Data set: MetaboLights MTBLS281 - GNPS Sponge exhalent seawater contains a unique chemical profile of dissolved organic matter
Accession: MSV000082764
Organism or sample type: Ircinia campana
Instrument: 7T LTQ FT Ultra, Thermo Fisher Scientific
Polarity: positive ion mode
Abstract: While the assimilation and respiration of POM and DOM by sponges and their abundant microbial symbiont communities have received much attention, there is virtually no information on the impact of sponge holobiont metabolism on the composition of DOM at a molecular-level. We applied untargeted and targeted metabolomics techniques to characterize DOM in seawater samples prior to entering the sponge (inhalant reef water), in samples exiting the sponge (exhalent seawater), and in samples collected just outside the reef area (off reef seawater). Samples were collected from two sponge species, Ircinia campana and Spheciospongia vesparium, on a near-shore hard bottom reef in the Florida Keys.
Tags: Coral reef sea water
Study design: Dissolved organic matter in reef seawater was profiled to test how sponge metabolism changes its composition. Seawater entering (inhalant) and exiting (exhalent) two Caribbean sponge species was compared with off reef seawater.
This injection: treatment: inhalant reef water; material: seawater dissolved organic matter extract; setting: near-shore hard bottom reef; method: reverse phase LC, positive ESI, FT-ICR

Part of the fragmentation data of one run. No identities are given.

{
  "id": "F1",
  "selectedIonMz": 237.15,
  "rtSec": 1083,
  "msms": {"110.973": 181,"120.934": 149,"125.062": 44,"137.172": 27,"138.989": 162,"149.163": 24,"159.193": 35,"163.113": 57,"177.066": 112,"178.035": 34,"181.123": 30,"183.121": 31,"191.070": 263,"193.139": 56,"195.176": 29,"201.108": 216,"209.092": 120,"219.037": 999}
}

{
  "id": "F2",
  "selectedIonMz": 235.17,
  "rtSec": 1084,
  "msms": {"109.021": 26,"133.033": 24,"147.085": 35,"159.125": 24,"161.056": 77,"171.087": 25,"173.150": 27,"175.092": 183,"177.125": 42,"179.025": 284,"189.239": 104,"191.065": 45,"193.022": 106,"199.201": 40,"206.952": 83,"217.117": 999,"218.146": 42,"220.152": 46}
}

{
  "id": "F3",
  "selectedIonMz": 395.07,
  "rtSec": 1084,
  "msms": {"135.012": 66,"151.058": 45,"163.036": 80,"169.035": 83,"175.051": 65,"190.025": 82,"203.145": 79,"217.193": 68,"267.148": 999,"321.192": 44,"331.160": 58,"335.307": 46,"349.098": 207,"350.307": 59,"359.181": 122,"367.029": 56,"376.222": 146,"377.089": 462}
}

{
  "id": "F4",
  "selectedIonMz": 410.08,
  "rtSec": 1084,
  "msms": {"329.298": 46,"346.171": 29,"347.234": 80,"363.103": 35,"364.023": 31,"364.959": 999,"366.080": 37,"367.127": 32,"373.077": 58,"373.994": 32,"375.134": 46,"379.175": 40,"380.312": 39,"381.374": 35,"390.663": 53,"391.231": 250,"392.107": 358,"392.996": 173}
}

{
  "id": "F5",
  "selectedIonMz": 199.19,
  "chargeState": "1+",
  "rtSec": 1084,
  "msms": {"80.975": 83,"83.076": 97,"83.876": 78,"96.103": 64,"97.084": 101,"99.940": 63,"101.079": 45,"108.087": 50,"112.025": 78,"121.069": 67,"122.098": 46,"153.019": 115,"157.099": 219,"158.022": 118,"163.049": 196,"171.025": 200,"181.065": 999,"182.046": 159}
}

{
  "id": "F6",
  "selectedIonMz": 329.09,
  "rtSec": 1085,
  "msms": {"189.082": 20,"202.187": 21,"209.088": 22,"241.090": 27,"245.100": 45,"251.143": 35,"269.085": 105,"271.110": 25,"273.133": 31,"275.065": 117,"283.225": 93,"284.157": 21,"285.206": 46,"287.163": 31,"293.131": 347,"297.162": 84,"301.082": 24,"311.094": 999}
}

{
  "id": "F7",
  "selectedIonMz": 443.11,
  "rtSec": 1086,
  "msms": {"297.360": 70,"298.258": 51,"304.356": 39,"315.162": 462,"361.121": 53,"367.262": 44,"379.041": 120,"381.132": 52,"383.185": 57,"396.187": 48,"397.049": 239,"398.290": 91,"399.287": 52,"407.150": 192,"415.375": 75,"424.151": 257,"425.147": 999,"426.143": 85}
}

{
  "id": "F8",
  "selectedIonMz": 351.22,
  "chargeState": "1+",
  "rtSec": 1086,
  "msms": {"237.247": 26,"263.012": 31,"267.220": 26,"269.238": 30,"277.121": 33,"287.051": 53,"291.033": 114,"297.264": 33,"303.082": 38,"305.104": 197,"307.142": 45,"315.215": 246,"319.214": 42,"321.030": 61,"323.251": 42,"332.295": 67,"333.077": 999,"334.208": 117}
}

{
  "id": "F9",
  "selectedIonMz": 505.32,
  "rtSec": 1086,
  "msms": {"417.426": 34,"425.176": 52,"439.242": 37,"441.251": 57,"442.213": 48,"443.214": 75,"445.341": 44,"451.102": 52,"457.322": 62,"459.127": 79,"460.202": 47,"461.146": 103,"469.090": 136,"470.463": 33,"475.162": 77,"487.226": 999,"496.284": 43,"497.016": 35}
}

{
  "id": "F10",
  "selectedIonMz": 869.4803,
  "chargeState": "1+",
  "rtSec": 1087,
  "msms": {"468.251": 82,"618.141": 64,"631.317": 87,"638.872": 63,"646.421": 116,"647.371": 51,"655.307": 248,"664.373": 169,"673.209": 74,"675.270": 57,"789.258": 70,"815.240": 52,"833.437": 133,"834.556": 78,"838.217": 75,"839.110": 97,"851.305": 999,"852.022": 76}
}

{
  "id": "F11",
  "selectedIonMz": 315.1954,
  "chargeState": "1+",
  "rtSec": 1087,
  "msms": {"173.157": 56,"205.153": 53,"213.046": 54,"226.891": 42,"233.172": 33,"237.180": 59,"241.151": 123,"251.160": 35,"255.128": 83,"257.317": 46,"259.202": 41,"267.265": 37,"269.064": 154,"271.242": 32,"273.009": 76,"279.135": 254,"297.101": 999,"297.947": 72}
}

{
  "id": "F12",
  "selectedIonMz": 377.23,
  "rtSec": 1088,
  "msms": {"213.107": 22,"229.203": 27,"248.979": 24,"299.083": 39,"313.160": 46,"315.076": 24,"317.180": 23,"318.942": 22,"323.251": 22,"331.057": 154,"332.173": 48,"333.109": 33,"341.118": 198,"345.165": 29,"347.031": 31,"349.001": 27,"359.139": 999,"360.185": 51}
}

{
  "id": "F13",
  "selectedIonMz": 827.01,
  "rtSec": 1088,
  "msms": {"463.991": 213,"477.472": 185,"545.591": 186,"634.922": 241,"636.244": 193,"699.327": 191,"724.245": 206,"737.303": 217,"761.801": 236,"762.734": 255,"769.659": 361,"783.325": 227,"790.279": 444,"796.804": 240,"802.429": 408,"805.352": 260,"808.606": 999,"809.348": 599}
}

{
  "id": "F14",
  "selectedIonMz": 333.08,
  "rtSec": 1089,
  "msms": {"233.266": 35,"243.142": 39,"245.095": 41,"259.137": 61,"269.188": 57,"271.118": 84,"273.155": 83,"287.089": 178,"289.022": 58,"291.241": 36,"297.150": 100,"305.176": 120,"314.268": 190,"315.093": 999}
}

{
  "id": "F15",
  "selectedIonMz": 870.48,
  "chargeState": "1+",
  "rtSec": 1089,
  "msms": {"450.339": 79,"468.311": 88,"469.164": 58,"646.254": 55,"647.311": 103,"655.209": 77,"656.512": 111,"664.285": 90,"665.293": 195,"673.361": 174,"674.380": 77,"711.479": 53,"807.913": 106,"817.349": 85,"834.868": 62,"851.451": 364,"852.358": 999,"853.316": 161}
}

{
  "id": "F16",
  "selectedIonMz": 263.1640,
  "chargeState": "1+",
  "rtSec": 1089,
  "msms": {"175.082": 57,"185.121": 80,"189.040": 68,"193.088": 40,"201.179": 46,"203.105": 131,"205.104": 28,"207.132": 53,"217.070": 210,"219.150": 91,"220.117": 37,"221.148": 101,"227.180": 74,"233.282": 36,"235.209": 112,"245.049": 999,"245.886": 44,"248.096": 26}
}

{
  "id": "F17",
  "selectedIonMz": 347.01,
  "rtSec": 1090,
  "msms": {"162.964": 107,"227.145": 39,"241.240": 30,"257.102": 25,"285.114": 40,"286.176": 35,"287.308": 88,"290.960": 126,"300.136": 42,"301.269": 200,"305.145": 29,"310.194": 29,"311.111": 122,"317.104": 38,"318.156": 30,"319.288": 44,"328.140": 196,"329.084": 999}
}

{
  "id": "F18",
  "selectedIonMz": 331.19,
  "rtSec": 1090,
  "msms": {"188.969": 29,"225.069": 26,"227.163": 24,"251.283": 37,"253.241": 29,"257.153": 37,"267.057": 34,"269.298": 50,"271.208": 72,"275.147": 27,"285.214": 188,"286.083": 28,"287.144": 30,"293.309": 110,"295.167": 96,"301.037": 45,"302.957": 32,"313.111": 999}
}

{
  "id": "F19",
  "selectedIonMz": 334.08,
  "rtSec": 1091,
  "msms": {"145.125": 78,"245.206": 54,"269.157": 77,"270.219": 80,"271.117": 69,"273.071": 140,"275.135": 54,"287.099": 352,"288.047": 252,"289.068": 311,"290.242": 109,"297.088": 270,"298.129": 212,"299.016": 115,"306.091": 113,"315.082": 903,"316.068": 999,"317.060": 521}
}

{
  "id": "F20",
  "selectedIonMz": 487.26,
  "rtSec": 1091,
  "msms": {"283.153": 27,"359.212": 38,"373.267": 35,"381.062": 30,"405.270": 29,"407.350": 98,"411.336": 29,"423.151": 72,"425.108": 26,"440.308": 28,"441.259": 118,"443.231": 88,"445.317": 30,"451.174": 200,"457.241": 78,"468.076": 32,"469.070": 999,"470.205": 72}
}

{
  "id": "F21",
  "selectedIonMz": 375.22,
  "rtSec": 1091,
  "msms": {"247.080": 56,"257.093": 37,"293.195": 36,"297.081": 32,"311.218": 37,"313.286": 28,"328.227": 25,"329.088": 197,"330.122": 67,"331.295": 43,"332.964": 51,"338.253": 31,"339.262": 155,"344.970": 77,"347.236": 60,"356.105": 69,"357.067": 999,"357.944": 66}
}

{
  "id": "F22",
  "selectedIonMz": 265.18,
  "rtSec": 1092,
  "msms": {"99.952": 139,"137.038": 24,"147.119": 39,"153.178": 23,"176.997": 39,"187.110": 40,"205.106": 114,"207.076": 75,"209.218": 41,"219.099": 88,"220.200": 21,"221.060": 59,"223.037": 43,"229.093": 86,"235.163": 22,"237.140": 67,"247.076": 999,"248.113": 53}
}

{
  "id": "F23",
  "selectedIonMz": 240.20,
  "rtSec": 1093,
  "msms": {"128.035": 218,"130.105": 999,"148.070": 35,"164.164": 30,"166.156": 44,"177.149": 50,"180.017": 94,"180.975": 50,"183.989": 55,"187.132": 93,"193.989": 141,"195.038": 78,"196.176": 60,"198.175": 121,"204.185": 38,"212.055": 101,"222.103": 892,"223.058": 438}
}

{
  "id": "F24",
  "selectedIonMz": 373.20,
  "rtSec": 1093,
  "msms": {"213.123": 22,"246.080": 25,"263.159": 28,"291.065": 35,"299.114": 56,"309.169": 88,"311.048": 58,"313.230": 67,"317.133": 24,"319.308": 34,"327.112": 135,"328.012": 153,"329.257": 26,"337.123": 178,"341.306": 37,"354.175": 80,"355.074": 999,"355.924": 36}
}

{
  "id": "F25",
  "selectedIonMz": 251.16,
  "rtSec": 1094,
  "msms": {"135.124": 30,"167.024": 28,"177.070": 53,"187.172": 57,"189.231": 37,"191.063": 57,"193.099": 62,"195.124": 37,"205.150": 169,"206.182": 35,"207.177": 99,"209.213": 61,"215.216": 113,"221.065": 26,"223.106": 48,"233.094": 999,"234.163": 50,"251.162": 110}
}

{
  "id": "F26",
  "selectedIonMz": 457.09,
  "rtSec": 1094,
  "msms": {"275.248": 64,"283.333": 72,"293.124": 122,"307.155": 42,"311.150": 110,"315.160": 181,"329.052": 225,"330.055": 174,"383.012": 40,"392.814": 41,"403.206": 68,"411.140": 240,"412.097": 86,"413.135": 85,"420.100": 123,"421.037": 217,"438.287": 348,"439.083": 999}
}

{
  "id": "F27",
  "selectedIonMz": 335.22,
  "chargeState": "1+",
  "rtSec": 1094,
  "msms": {"155.117": 30,"207.195": 25,"223.112": 25,"247.157": 34,"257.155": 36,"271.080": 83,"273.154": 48,"275.100": 95,"277.088": 33,"289.061": 151,"291.190": 36,"293.345": 28,"299.143": 218,"303.186": 24,"305.367": 44,"307.112": 35,"317.137": 999,"318.030": 41}
}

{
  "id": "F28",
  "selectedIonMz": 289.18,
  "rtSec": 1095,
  "msms": {"187.187": 30,"199.102": 23,"203.199": 30,"205.028": 33,"215.136": 29,"219.029": 28,"224.964": 24,"227.207": 41,"229.101": 79,"231.130": 74,"233.011": 48,"243.089": 189,"245.058": 69,"246.915": 57,"253.168": 124,"261.097": 85,"271.149": 999,"272.243": 41}
}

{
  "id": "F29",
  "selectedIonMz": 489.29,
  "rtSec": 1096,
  "msms": {"361.157": 52,"369.180": 79,"397.268": 152,"415.355": 110,"429.328": 205,"430.440": 32,"431.389": 50,"435.042": 31,"443.213": 196,"444.078": 62,"444.968": 53,"453.232": 181,"459.096": 47,"461.231": 49,"470.120": 115,"471.110": 999,"471.968": 54,"489.294": 502}
}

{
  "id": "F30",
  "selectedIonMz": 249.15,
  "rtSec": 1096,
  "msms": {"146.990": 42,"161.103": 33,"175.159": 29,"187.055": 30,"189.118": 104,"189.993": 27,"191.054": 46,"193.151": 73,"203.028": 201,"204.129": 34,"205.104": 51,"207.179": 93,"213.068": 72,"217.082": 41,"219.192": 54,"220.997": 92,"231.039": 999,"232.109": 85}
}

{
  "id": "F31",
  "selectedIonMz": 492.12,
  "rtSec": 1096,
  "msms": {"337.213": 130,"349.220": 85,"392.310": 52,"411.117": 134,"429.286": 222,"430.267": 51,"431.136": 64,"439.288": 80,"446.262": 152,"447.161": 317,"448.228": 88,"455.356": 63,"456.222": 152,"457.071": 169,"472.896": 91,"473.447": 206,"474.253": 999,"475.094": 239}
}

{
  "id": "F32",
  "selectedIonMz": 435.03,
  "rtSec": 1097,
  "msms": {"235.097": 221,"257.208": 46,"274.988": 73,"289.135": 73,"290.229": 351,"307.204": 105,"308.082": 999,"371.118": 73,"389.164": 116,"390.184": 42,"398.182": 46,"399.089": 122,"403.021": 44,"405.120": 60,"407.195": 62,"416.192": 281,"417.057": 890,"418.137": 51}
}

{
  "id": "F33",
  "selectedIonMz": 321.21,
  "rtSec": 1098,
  "msms": {"193.077": 34,"194.000": 27,"205.076": 38,"217.168": 41,"237.227": 26,"239.064": 42,"245.284": 30,"247.001": 27,"257.097": 56,"259.167": 25,"260.960": 39,"263.174": 46,"265.175": 29,"275.108": 153,"277.143": 45,"278.978": 41,"285.127": 206,"303.075": 999}
}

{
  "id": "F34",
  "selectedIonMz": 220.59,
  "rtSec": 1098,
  "msms": {"159.103": 116,"161.065": 200,"161.852": 105,"165.109": 100,"174.037": 200,"175.134": 205,"175.998": 196,"177.017": 318,"178.063": 242,"179.078": 280,"187.153": 85,"189.184": 88,"192.075": 357,"193.138": 155,"201.991": 999,"203.034": 884,"204.071": 115,"206.082": 128}
}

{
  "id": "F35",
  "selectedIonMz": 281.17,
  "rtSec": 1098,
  "msms": {"165.104": 31,"198.996": 27,"205.201": 31,"217.193": 47,"220.086": 28,"221.065": 167,"225.235": 48,"235.099": 192,"236.245": 55,"237.138": 63,"239.162": 93,"245.102": 90,"249.128": 54,"251.080": 57,"253.145": 77,"263.052": 999,"264.029": 84,"266.168": 31}
}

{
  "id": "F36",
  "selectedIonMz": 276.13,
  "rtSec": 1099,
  "msms": {"134.174": 61,"172.002": 39,"180.072": 54,"215.182": 157,"216.276": 75,"217.154": 100,"218.244": 67,"229.230": 35,"230.182": 87,"230.939": 45,"232.138": 91,"233.073": 41,"234.223": 38,"240.160": 74,"248.235": 293,"257.075": 49,"258.072": 999,"259.074": 50}
}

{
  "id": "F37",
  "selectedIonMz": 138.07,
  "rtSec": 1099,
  "msms": {"83.102": 82,"95.925": 999,"96.865": 816,"108.964": 25,"114.999": 35,"119.995": 494,"121.093": 287}
}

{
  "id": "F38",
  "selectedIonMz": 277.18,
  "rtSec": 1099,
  "msms": {"180.142": 38,"189.130": 36,"203.052": 61,"213.047": 31,"215.160": 31,"217.121": 94,"219.093": 33,"220.931": 82,"221.920": 38,"231.088": 182,"233.170": 42,"235.144": 146,"241.135": 79,"245.001": 53,"249.002": 176,"259.035": 999,"259.935": 76,"262.195": 33}
}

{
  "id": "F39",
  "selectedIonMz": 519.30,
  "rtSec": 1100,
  "msms": {"332.769": 50,"381.121": 55,"391.077": 102,"441.329": 52,"445.194": 120,"447.203": 101,"455.157": 197,"456.058": 55,"459.227": 98,"461.201": 93,"471.082": 55,"473.265": 182,"474.022": 141,"475.366": 82,"481.673": 53,"483.275": 364,"501.259": 999,"502.136": 157}
}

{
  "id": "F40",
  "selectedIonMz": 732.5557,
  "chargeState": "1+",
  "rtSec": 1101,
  "msms": {"357.218": 76,"363.114": 82,"376.293": 138,"471.090": 110,"475.064": 78,"489.993": 95,"615.178": 79,"622.078": 121,"652.211": 189,"664.613": 78,"669.897": 93,"685.305": 99,"691.275": 137,"697.489": 86,"702.335": 311,"705.229": 97,"714.263": 999,"714.912": 610}
}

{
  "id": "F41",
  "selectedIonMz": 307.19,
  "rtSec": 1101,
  "msms": {"159.116": 23,"175.081": 24,"179.103": 43,"209.041": 27,"219.141": 30,"233.078": 28,"243.181": 52,"245.076": 39,"247.090": 57,"251.241": 28,"259.236": 43,"261.095": 177,"263.149": 69,"265.206": 26,"271.043": 122,"279.108": 66,"289.094": 999,"290.019": 63}
}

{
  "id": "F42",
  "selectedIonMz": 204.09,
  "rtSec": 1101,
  "msms": {"122.080": 25,"125.916": 673,"137.937": 143,"143.927": 59,"158.060": 31,"162.108": 59,"167.898": 419,"174.205": 21,"176.116": 40,"177.046": 30,"186.041": 999,"187.061": 21,"189.086": 28}
}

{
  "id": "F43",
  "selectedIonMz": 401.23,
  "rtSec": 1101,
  "msms": {"203.157": 37,"316.187": 42,"316.891": 35,"321.123": 94,"323.220": 72,"335.272": 30,"337.232": 126,"339.213": 48,"341.259": 50,"342.939": 53,"347.347": 36,"355.164": 162,"357.273": 30,"365.126": 176,"371.150": 48,"373.035": 54,"383.163": 999,"384.234": 61}
}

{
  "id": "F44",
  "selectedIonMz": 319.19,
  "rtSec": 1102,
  "msms": {"187.014": 36,"203.142": 31,"215.271": 32,"217.057": 34,"229.264": 35,"231.112": 40,"245.185": 65,"247.066": 57,"255.307": 64,"257.161": 63,"259.187": 76,"273.260": 198,"275.180": 52,"277.005": 36,"283.246": 192,"287.105": 44,"291.108": 69,"301.120": 999}
}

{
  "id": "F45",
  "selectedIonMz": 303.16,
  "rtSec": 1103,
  "msms": {"151.075": 42,"201.103": 137,"203.151": 139,"215.199": 50,"225.247": 63,"227.029": 144,"229.148": 72,"239.226": 69,"243.182": 199,"245.150": 503,"257.142": 153,"261.123": 772,"267.040": 140,"271.077": 43,"275.249": 106,"284.066": 50,"285.109": 999,"286.018": 69}
}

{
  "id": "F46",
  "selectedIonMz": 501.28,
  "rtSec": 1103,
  "msms": {"331.188": 37,"373.242": 347,"374.313": 52,"395.282": 36,"417.306": 68,"437.384": 83,"439.376": 96,"447.249": 46,"453.246": 39,"455.322": 155,"456.268": 85,"457.122": 64,"464.725": 54,"465.284": 261,"471.404": 37,"482.379": 46,"483.158": 999,"484.214": 71}
}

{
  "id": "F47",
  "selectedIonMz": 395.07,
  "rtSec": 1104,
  "msms": {"123.119": 62,"151.036": 125,"169.117": 408,"175.076": 67,"193.085": 65,"197.154": 67,"235.144": 246,"253.121": 303,"267.216": 999,"331.161": 54,"335.103": 70,"348.019": 66,"349.011": 284,"350.266": 75,"351.164": 90,"359.207": 158,"376.239": 189,"377.136": 825}
}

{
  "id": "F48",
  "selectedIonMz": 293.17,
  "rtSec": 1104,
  "msms": {"181.197": 35,"182.080": 100,"183.071": 40,"205.209": 58,"219.118": 185,"220.094": 94,"229.179": 62,"233.106": 57,"235.138": 44,"246.995": 180,"249.030": 74,"250.975": 50,"257.093": 185,"265.105": 91,"274.228": 54,"275.110": 999,"276.165": 53,"278.183": 36}
}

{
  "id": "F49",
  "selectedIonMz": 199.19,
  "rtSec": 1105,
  "msms": {"68.989": 86,"71.927": 100,"81.054": 80,"83.066": 66,"83.987": 109,"95.939": 92,"96.945": 134,"111.013": 144,"139.087": 103,"142.958": 237,"153.161": 232,"156.980": 312,"157.981": 202,"163.214": 344,"171.071": 460,"181.058": 999,"182.107": 199,"184.227": 69}
}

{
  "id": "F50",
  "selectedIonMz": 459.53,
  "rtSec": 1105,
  "msms": {"313.009": 61,"314.033": 31,"331.055": 60,"359.055": 25,"381.179": 25,"395.161": 75,"397.213": 47,"398.053": 27,"399.380": 31,"413.052": 126,"414.127": 35,"415.094": 53,"423.215": 203,"427.430": 31,"429.072": 79,"430.933": 46,"441.108": 999,"442.177": 133}
}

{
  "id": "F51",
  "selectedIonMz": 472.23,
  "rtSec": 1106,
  "msms": {"206.052": 190,"221.974": 72,"268.124": 375,"345.237": 75,"391.062": 84,"398.347": 76,"407.259": 64,"409.213": 182,"411.152": 63,"426.085": 78,"427.159": 279,"428.397": 145,"435.164": 250,"436.208": 244,"444.090": 86,"453.256": 999,"454.148": 814,"455.061": 325}
}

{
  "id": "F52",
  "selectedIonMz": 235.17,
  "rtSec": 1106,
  "msms": {"107.004": 34,"120.911": 39,"136.992": 42,"146.887": 42,"161.081": 34,"175.054": 138,"176.990": 43,"179.028": 283,"189.037": 196,"190.221": 30,"191.060": 48,"193.032": 113,"199.009": 69,"203.083": 34,"207.036": 107,"217.069": 999,"218.055": 75,"220.089": 54}
}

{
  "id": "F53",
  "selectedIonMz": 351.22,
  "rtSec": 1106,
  "msms": {"235.216": 44,"247.230": 30,"263.260": 30,"281.026": 34,"287.059": 31,"289.272": 31,"291.226": 77,"293.237": 49,"303.179": 34,"305.187": 237,"306.146": 58,"310.081": 35,"315.249": 206,"321.280": 50,"323.262": 63,"332.269": 89,"333.098": 999,"334.093": 96}
}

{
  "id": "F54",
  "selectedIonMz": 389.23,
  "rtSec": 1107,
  "msms": {"243.223": 38,"255.105": 40,"261.176": 66,"275.229": 40,"313.180": 40,"329.259": 130,"332.948": 105,"343.256": 154,"344.151": 36,"345.229": 68,"347.283": 42,"353.151": 191,"357.137": 108,"359.193": 46,"360.289": 34,"361.125": 101,"371.185": 999,"372.138": 96}
}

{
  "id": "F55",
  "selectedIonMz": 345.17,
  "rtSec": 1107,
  "msms": {"209.027": 79,"217.181": 54,"265.069": 200,"267.176": 62,"273.139": 48,"281.013": 80,"285.185": 121,"287.041": 55,"299.188": 213,"301.194": 62,"302.175": 41,"309.149": 171,"313.209": 45,"315.339": 65,"317.236": 50,"326.309": 148,"327.163": 999,"330.103": 49}
}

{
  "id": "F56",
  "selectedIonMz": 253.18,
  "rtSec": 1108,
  "msms": {"153.093": 42,"189.175": 27,"191.174": 23,"193.150": 59,"195.165": 26,"197.190": 71,"207.156": 120,"208.173": 41,"211.137": 95,"217.173": 117,"220.931": 56,"225.192": 63,"235.071": 999,"236.037": 60}
}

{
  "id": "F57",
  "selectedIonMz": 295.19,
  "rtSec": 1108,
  "msms": {"189.062": 24,"195.067": 39,"231.010": 24,"232.990": 37,"234.992": 70,"237.186": 32,"239.151": 38,"241.085": 29,"249.089": 185,"250.057": 31,"251.151": 41,"253.109": 52,"259.118": 144,"263.067": 38,"265.216": 26,"267.224": 90,"277.107": 999,"278.059": 121}
}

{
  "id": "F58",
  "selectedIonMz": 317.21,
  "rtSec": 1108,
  "msms": {"185.086": 47,"187.153": 57,"197.100": 50,"201.190": 41,"215.073": 48,"243.166": 113,"253.075": 93,"257.083": 148,"259.253": 41,"271.128": 310,"273.150": 80,"281.240": 115,"285.247": 42,"287.114": 59,"289.096": 115,"299.072": 999,"300.168": 38,"317.208": 73}
}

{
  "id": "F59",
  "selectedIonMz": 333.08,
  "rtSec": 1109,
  "msms": {"255.216": 58,"259.206": 39,"269.149": 86,"271.080": 88,"273.215": 60,"287.079": 265,"289.087": 68,"297.096": 174,"301.056": 64,"305.121": 73,"314.244": 167,"315.116": 999}
}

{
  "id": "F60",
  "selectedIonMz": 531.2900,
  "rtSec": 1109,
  "msms": {"249.252": 33,"403.118": 91,"449.233": 66,"457.334": 37,"459.308": 45,"467.306": 44,"469.237": 60,"473.249": 40,"477.249": 47,"485.264": 83,"486.068": 67,"486.946": 43,"487.468": 48,"495.173": 310,"503.041": 37,"513.152": 999,"514.182": 155,"522.595": 52}
}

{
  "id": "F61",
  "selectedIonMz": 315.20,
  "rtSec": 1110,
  "msms": {"187.166": 45,"197.107": 54,"211.072": 61,"215.145": 58,"225.129": 40,"229.148": 39,"241.057": 117,"251.252": 84,"253.114": 78,"255.117": 96,"259.173": 44,"269.185": 218,"271.053": 63,"273.119": 62,"279.158": 74,"287.178": 92,"297.121": 999,"298.247": 41}
}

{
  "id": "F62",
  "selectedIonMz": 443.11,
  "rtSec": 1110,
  "msms": {"162.834": 29,"251.252": 29,"297.158": 114,"297.922": 29,"315.181": 122,"363.125": 30,"379.063": 84,"383.206": 39,"389.414": 40,"397.160": 155,"398.206": 41,"399.375": 68,"407.109": 153,"413.108": 51,"415.103": 38,"424.192": 175,"425.096": 999,"426.211": 32}
}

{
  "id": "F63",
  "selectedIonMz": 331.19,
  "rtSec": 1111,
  "msms": {"187.060": 28,"203.095": 75,"231.066": 35,"241.177": 41,"243.143": 28,"261.048": 28,"267.183": 59,"269.137": 37,"271.143": 90,"275.059": 46,"277.010": 32,"285.213": 145,"287.180": 40,"293.127": 80,"295.256": 130,"303.010": 60,"313.131": 999,"314.196": 49}
}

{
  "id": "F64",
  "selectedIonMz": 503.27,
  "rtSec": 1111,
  "msms": {"375.221": 229,"393.297": 57,"401.117": 47,"421.393": 78,"439.187": 79,"440.396": 55,"441.243": 47,"443.186": 76,"445.285": 108,"449.227": 93,"457.129": 126,"458.095": 57,"459.233": 70,"465.262": 56,"467.235": 267,"473.347": 58,"475.205": 91,"485.176": 999}
}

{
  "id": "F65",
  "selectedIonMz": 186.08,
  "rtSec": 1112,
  "msms": {"59.976": 51,"71.006": 33,"96.086": 21,"109.072": 32,"115.981": 25,"125.950": 292,"127.120": 96,"130.024": 96,"137.890": 60,"139.969": 59,"141.172": 22,"142.991": 22,"144.021": 331,"153.893": 25,"158.075": 72,"167.988": 999,"168.974": 37,"171.099": 36}
}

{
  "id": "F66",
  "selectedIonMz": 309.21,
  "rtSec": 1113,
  "msms": {"229.158": 27,"235.153": 24,"245.254": 60,"246.917": 29,"249.183": 36,"255.166": 34,"263.092": 134,"264.146": 32,"265.048": 77,"267.228": 47,"273.105": 181,"277.011": 86,"279.156": 38,"281.112": 84,"282.225": 28,"290.353": 27,"291.070": 999,"292.114": 68}
}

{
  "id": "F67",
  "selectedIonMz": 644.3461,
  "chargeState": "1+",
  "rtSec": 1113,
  "msms": {"257.095": 103,"273.056": 149,"301.216": 453,"333.137": 118,"517.104": 172,"562.274": 909,"566.236": 98,"580.233": 572,"581.263": 245,"582.251": 160,"594.153": 291,"598.187": 95,"601.424": 192,"608.079": 133,"612.281": 200,"616.703": 108,"626.240": 999,"627.342": 339}
}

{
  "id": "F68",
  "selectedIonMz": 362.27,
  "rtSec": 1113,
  "msms": {"188.073": 27,"269.743": 35,"280.024": 26,"285.295": 30,"288.129": 32,"299.206": 48,"303.188": 33,"315.959": 96,"317.180": 105,"318.212": 36,"320.963": 41,"326.113": 107,"332.251": 31,"333.070": 24,"335.155": 35,"343.138": 58,"344.137": 999,"345.182": 233}
}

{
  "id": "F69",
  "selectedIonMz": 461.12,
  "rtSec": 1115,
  "msms": {"297.107": 97,"302.991": 37,"315.166": 100,"333.182": 37,"337.274": 36,"373.210": 30,"396.994": 33,"399.188": 32,"407.318": 37,"414.279": 45,"415.042": 202,"416.183": 90,"417.190": 62,"418.100": 30,"424.178": 53,"425.128": 353,"442.292": 292,"443.132": 999}
}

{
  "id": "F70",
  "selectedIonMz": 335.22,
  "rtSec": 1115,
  "msms": {"219.096": 39,"221.085": 28,"229.196": 25,"243.182": 26,"261.144": 39,"271.162": 59,"275.088": 110,"277.100": 29,"289.119": 152,"290.170": 25,"291.194": 63,"293.093": 27,"299.180": 160,"305.274": 32,"307.103": 59,"316.223": 37,"317.097": 999,"318.055": 50}
}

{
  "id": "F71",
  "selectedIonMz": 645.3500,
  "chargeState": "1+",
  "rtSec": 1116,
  "msms": {"300.848": 45,"302.220": 62,"517.424": 118,"546.737": 46,"563.098": 122,"581.206": 72,"583.048": 62,"591.146": 66,"595.214": 50,"599.105": 81,"600.002": 47,"602.363": 75,"609.308": 66,"610.462": 58,"612.871": 69,"615.493": 94,"627.113": 999,"628.357": 135}
}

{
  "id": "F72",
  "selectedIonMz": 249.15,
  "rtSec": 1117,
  "msms": {"135.045": 43,"165.101": 30,"175.156": 45,"179.065": 28,"186.984": 31,"188.912": 56,"190.168": 36,"193.116": 84,"203.008": 115,"204.208": 36,"204.932": 63,"206.057": 35,"207.112": 70,"219.093": 49,"221.095": 113,"230.194": 38,"231.030": 999,"232.213": 49}
}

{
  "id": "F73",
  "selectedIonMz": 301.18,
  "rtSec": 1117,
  "msms": {"145.091": 33,"201.102": 47,"217.052": 30,"227.236": 48,"229.171": 42,"237.174": 38,"239.155": 46,"241.165": 107,"243.086": 73,"255.151": 145,"257.185": 45,"259.175": 85,"265.155": 80,"269.231": 48,"273.262": 95,"282.221": 40,"283.087": 999,"284.262": 32}
}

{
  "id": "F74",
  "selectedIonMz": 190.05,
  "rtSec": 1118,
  "msms": {"120.060": 37,"121.851": 30,"132.862": 21,"134.129": 48,"144.096": 139,"144.836": 54,"146.029": 25,"147.032": 36,"148.090": 110,"149.038": 999,"154.070": 30,"160.968": 45,"162.004": 100,"167.052": 34,"171.015": 42,"172.062": 458,"172.996": 74,"181.009": 28}
}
